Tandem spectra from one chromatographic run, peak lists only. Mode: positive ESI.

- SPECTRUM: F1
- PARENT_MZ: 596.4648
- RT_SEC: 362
|| Product m/z || abundance ||
|| 147.1145 || 2 ||
|| 149.1305 || 1 ||
|| 161.1367 || 2 ||
|| 175.1508 || 1 ||
|| 193.1948 || 2 ||
|| 211.0991 || 4 ||
|| 215.1841 || 2 ||
|| 227.0768 || 4 ||
|| 243.2098 || 2 ||
|| 247.2474 || 2 ||
|| 257.2284 || 2 ||
|| 277.2155 || 2 ||
|| 337.2699 || 4 ||
|| 369.3510 || 91 ||
|| 561.3281 || 2 ||
|| 561.4480 || 5 ||
|| 561.5498 || 2 ||
|| 578.4391 || 1 ||
|| 578.4584 || 1 ||
|| 579.3831 || 1 ||
|| 579.4387 || 13 ||
|| 596.4612 || 100 ||

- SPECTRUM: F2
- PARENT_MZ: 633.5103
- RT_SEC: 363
|| Product m/z || abundance ||
|| 135.1149 || 3 ||
|| 179.1445 || 4 ||
|| 265.0743 || 8 ||
|| 277.2190 || 10 ||
|| 339.2897 || 9 ||
|| 351.2429 || 4 ||
|| 351.2570 || 6 ||
|| 369.3453 || 4 ||
|| 369.3579 || 9 ||
|| 369.7898 || 3 ||
|| 370.3546 || 45 ||
|| 383.3298 || 11 ||
|| 556.4444 || 3 ||
|| 573.4465 || 6 ||
|| 592.4046 || 11 ||
|| 598.4898 || 11 ||
|| 615.4485 || 4 ||
|| 615.4953 || 100 ||
|| 615.5461 || 4 ||
|| 616.1852 || 8 ||
|| 616.4487 || 6 ||
|| 616.5254 || 4 ||

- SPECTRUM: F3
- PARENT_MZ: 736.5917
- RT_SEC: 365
|| Product m/z || abundance ||
|| 184.0726 || 22 ||
|| 185.0774 || 3 ||
|| 186.0808 || 2 ||
|| 315.1940 || 3 ||
|| 333.2089 || 3 ||
|| 351.2174 || 4 ||
|| 365.3273 || 2 ||
|| 367.3378 || 7 ||
|| 369.3509 || 20 ||
|| 370.3531 || 3 ||
|| 382.1263 || 1 ||
|| 383.3296 || 100 ||
|| 384.3322 || 25 ||
|| 385.3431 || 1 ||
|| 551.4046 || 11 ||
|| 677.5237 || 3 ||
|| 683.5378 || 36 ||
|| 701.5441 || 14 ||
|| 718.5264 || 2 ||
|| 718.5580 || 3 ||
|| 719.5554 || 15 ||
|| 734.1995 || 2 ||

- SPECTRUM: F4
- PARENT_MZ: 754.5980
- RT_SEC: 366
|| Product m/z || abundance ||
|| 146.9806 || 7 ||
|| 317.2112 || 2 ||
|| 333.2058 || 3 ||
|| 335.2216 || 3 ||
|| 351.2182 || 3 ||
|| 367.3343 || 100 ||
|| 368.3366 || 2 ||
|| 369.3494 || 21 ||
|| 370.3531 || 4 ||
|| 383.3285 || 18 ||
|| 384.3322 || 8 ||
|| 385.3414 || 9 ||
|| 549.4816 || 15 ||
|| 565.5125 || 8 ||
|| 571.4656 || 39 ||
|| 695.4536 || 57 ||
|| 701.5458 || 7 ||
|| 719.5499 || 11 ||
|| 737.5580 || 11 ||

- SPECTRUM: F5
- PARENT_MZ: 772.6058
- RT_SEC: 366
|| Product m/z || abundance ||
|| 184.0731 || 35 ||
|| 185.0758 || 9 ||
|| 186.0759 || 4 ||
|| 313.2925 || 2 ||
|| 315.1922 || 3 ||
|| 333.2060 || 9 ||
|| 351.2141 || 9 ||
|| 367.3361 || 9 ||
|| 368.3385 || 4 ||
|| 369.2275 || 5 ||
|| 369.3506 || 100 ||
|| 370.3558 || 7 ||
|| 371.3556 || 4 ||
|| 451.3055 || 3 ||
|| 453.3172 || 2 ||
|| 475.3141 || 2 ||
|| 623.5054 || 3 ||
|| 701.5428 || 6 ||
|| 719.5585 || 32 ||
|| 737.5645 || 13 ||
|| 755.5684 || 4 ||
|| 770.0889 || 2 ||

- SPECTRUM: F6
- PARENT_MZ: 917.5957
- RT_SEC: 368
|| Product m/z || abundance ||
|| 163.1110 || 2 ||
|| 217.1573 || 3 ||
|| 219.1742 || 20 ||
|| 263.1653 || 1 ||
|| 307.1160 || 2 ||
|| 346.1748 || 2 ||
|| 362.1709 || 5 ||
|| 363.1782 || 3 ||
|| 469.2209 || 1 ||
|| 524.2748 || 2 ||
|| 525.2798 || 3 ||
|| 564.3379 || 8 ||
|| 580.3380 || 1 ||
|| 581.3433 || 5 ||
|| 632.3331 || 1 ||
|| 686.3783 || 1 ||
|| 687.3815 || 2 ||
|| 742.4443 || 3 ||
|| 743.4438 || 9 ||
|| 782.5092 || 2 ||
|| 799.5085 || 43 ||
|| 917.5920 || 100 ||

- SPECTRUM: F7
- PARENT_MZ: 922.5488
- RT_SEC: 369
|| Product m/z || abundance ||
|| 88.1127 || 1 ||
|| 184.0706 || 1 ||
|| 266.0715 || 1 ||
|| 382.1774 || 1 ||
|| 600.3306 || 1 ||
|| 601.3500 || 13 ||
|| 602.3523 || 3 ||
|| 633.3383 || 6 ||
|| 702.4056 || 15 ||
|| 729.5671 || 2 ||
|| 764.4116 || 2 ||
|| 806.5701 || 1 ||
|| 807.5634 || 4 ||
|| 807.6057 || 2 ||
|| 820.4845 || 2 ||
|| 822.4976 || 15 ||
|| 887.6149 || 2 ||
|| 887.6435 || 1 ||
|| 892.5277 || 2 ||
|| 904.6364 || 4 ||
|| 905.7041 || 1 ||
|| 922.5506 || 100 ||

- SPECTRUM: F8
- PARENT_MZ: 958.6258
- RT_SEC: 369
|| Product m/z || abundance ||
|| 59.0638 || 2 ||
|| 378.2731 || 2 ||
|| 567.3580 || 1 ||
|| 573.4893 || 1 ||
|| 607.4779 || 1 ||
|| 613.4847 || 2 ||
|| 627.4493 || 2 ||
|| 629.4719 || 1 ||
|| 631.4479 || 1 ||
|| 681.4753 || 1 ||
|| 739.5564 || 1 ||
|| 765.5641 || 2 ||
|| 781.5632 || 2 ||
|| 805.6078 || 1 ||
|| 869.6553 || 2 ||
|| 887.6702 || 8 ||
|| 905.6826 || 13 ||
|| 923.6560 || 3 ||
|| 923.6848 || 4 ||
|| 923.7061 || 4 ||
|| 940.7279 || 1 ||
|| 958.6204 || 100 ||

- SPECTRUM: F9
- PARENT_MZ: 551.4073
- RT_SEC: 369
|| Product m/z || abundance ||
|| 147.1191 || 2 ||
|| 183.0618 || 8 ||
|| 256.9905 || 3 ||
|| 369.3454 || 10 ||
|| 369.3533 || 4 ||
|| 370.3527 || 1 ||
|| 383.3312 || 100 ||
|| 383.3677 || 2 ||
|| 491.2686 || 5 ||
|| 534.4344 || 4 ||
|| 551.4056 || 78 ||

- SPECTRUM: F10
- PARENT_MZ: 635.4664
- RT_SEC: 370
|| Product m/z || abundance ||
|| 95.0845 || 2 ||
|| 121.1010 || 2 ||
|| 147.1206 || 2 ||
|| 161.1334 || 5 ||
|| 175.1464 || 3 ||
|| 193.1975 || 1 ||
|| 215.1758 || 2 ||
|| 229.1932 || 3 ||
|| 247.2428 || 2 ||
|| 249.1071 || 2 ||
|| 249.1184 || 3 ||
|| 257.2283 || 2 ||
|| 259.2410 || 2 ||
|| 267.1252 || 10 ||
|| 287.2706 || 3 ||
|| 369.3518 || 62 ||
|| 370.3510 || 15 ||
|| 599.4550 || 1 ||
|| 600.4903 || 4 ||
|| 617.4491 || 7 ||
|| 617.5179 || 2 ||
|| 635.4678 || 100 ||

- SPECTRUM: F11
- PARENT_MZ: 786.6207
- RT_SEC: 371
|| Product m/z || abundance ||
|| 184.0725 || 45 ||
|| 185.0760 || 10 ||
|| 186.0782 || 9 ||
|| 187.0801 || 3 ||
|| 217.1554 || 2 ||
|| 235.1677 || 3 ||
|| 347.1888 || 4 ||
|| 365.1955 || 4 ||
|| 367.3352 || 9 ||
|| 369.3502 || 100 ||
|| 383.2052 || 7 ||
|| 383.3403 || 4 ||
|| 653.4717 || 2 ||
|| 715.5283 || 5 ||
|| 727.4631 || 5 ||
|| 733.5438 || 5 ||
|| 751.5419 || 13 ||
|| 751.5880 || 3 ||
|| 768.5739 || 3 ||
|| 769.5539 || 6 ||

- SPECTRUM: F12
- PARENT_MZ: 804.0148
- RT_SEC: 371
|| Product m/z || abundance ||
|| 125.0011 || 1 ||
|| 184.0730 || 48 ||
|| 185.0736 || 4 ||
|| 186.0764 || 2 ||
|| 369.3539 || 5 ||
|| 370.3539 || 4 ||
|| 478.3246 || 1 ||
|| 599.4910 || 1 ||
|| 621.4852 || 16 ||
|| 717.5665 || 1 ||
|| 745.4776 || 15 ||
|| 745.5384 || 1 ||
|| 758.5618 || 6 ||
|| 768.5947 || 2 ||
|| 774.0469 || 2 ||
|| 782.5635 || 84 ||
|| 783.5672 || 100 ||
|| 784.5717 || 29 ||
|| 785.5716 || 4 ||
|| 785.6093 || 2 ||
|| 787.1876 || 1 ||

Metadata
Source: Rattus norvegicus
Material: plasma
Genotype: low capacity runner
Feeding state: Fast
Time: 52 weeks of diet
Method: reversed phase LC-QTOF
Treatment: caloric restriction 40%
Study: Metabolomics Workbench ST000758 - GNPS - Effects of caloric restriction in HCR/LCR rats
